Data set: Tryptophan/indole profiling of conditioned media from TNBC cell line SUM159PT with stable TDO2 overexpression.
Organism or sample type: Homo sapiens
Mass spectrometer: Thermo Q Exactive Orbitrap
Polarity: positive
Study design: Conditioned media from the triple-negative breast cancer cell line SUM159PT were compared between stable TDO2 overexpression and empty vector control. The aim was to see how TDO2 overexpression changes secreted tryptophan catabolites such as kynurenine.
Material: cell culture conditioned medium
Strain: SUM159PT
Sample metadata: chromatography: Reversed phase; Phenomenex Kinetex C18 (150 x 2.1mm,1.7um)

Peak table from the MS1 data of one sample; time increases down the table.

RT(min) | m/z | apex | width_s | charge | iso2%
3.84 | 99.012 | 5.1e5 | 8 | - | -
3.84 | 176.952 | 2.4e5 | 12 | - | -
3.84 | 129.524 | 1.3e5 | 10 | - | -
3.84 | 151.996 | 1.0e5 | 5 | - | -
3.84 | 194.985 | 8.3e4 | 4 | - | -
3.84 | 239.888 | 7.0e4 | 6 | - | -
3.84 | 223.973 | 6.8e4 | 4 | - | -
3.84 | 170.980 | 6.6e4 | 4 | - | -
3.84 | 95.545 | 6.2e4 | 2 | - | -
3.84 | 165.067 | 5.6e4 | 18 | - | -
3.85 | 173.030 | 5.5e5 | 18 | - | -
3.85 | 94.545 | 4.4e5 | 7 | - | -
3.85 | 193.989 | 2.3e5 | 4 | - | -
3.85 | 254.915 | 2.3e5 | 4 | - | -
3.85 | 124.087 | 2.2e5 | 7 | - | -
3.85 | 156.993 | 2.2e5 | 9 | - | -
3.85 | 140.021 | 2.1e5 | 10 | - | -
3.85 | 155.001 | 1.9e5 | 2 | - | -
3.85 | 132.102 | 1.6e5 | 18 | - | -
3.85 | 113.518 | 1.5e5 | 3 | - | -
3.85 | 171.959 | 1.5e5 | 8 | - | -
3.85 | 115.522 | 1.5e5 | 3 | - | -
3.85 | 286.905 | 1.4e5 | 6 | - | -
3.85 | 114.517 | 1.3e5 | 4 | - | -
3.85 | 346.009 | 9.6e4 | 3 | - | -
3.85 | 326.937 | 8.8e4 | 9 | - | -
3.85 | 270.886 | 8.8e4 | 4 | - | -
3.85 | 153.033 | 8.3e4 | 4 | - | -
3.85 | 315.884 | 8.2e4 | 4 | - | -
3.85 | 242.883 | 7.9e4 | 4 | - | -
3.85 | 275.937 | 7.8e4 | 2 | - | -
3.85 | 159.982 | 1.4e5 | 4 | - | -
3.85 | 188.511 | 1.2e5 | 8 | - | -
3.85 | 145.985 | 1.1e5 | 13 | - | -
3.85 | 151.949 | 8.5e4 | 5 | - | -
3.85 | 113.021 | 6.8e4 | 2 | - | -
3.85 | 153.959 | 6.4e4 | 2 | - | -
3.86 | 303.883 | 1.3e5 | 5 | - | -
3.86 | 285.909 | 6.7e4 | 4 | - | -
3.86 | 325.937 | 2.2e5 | 5 | - | -
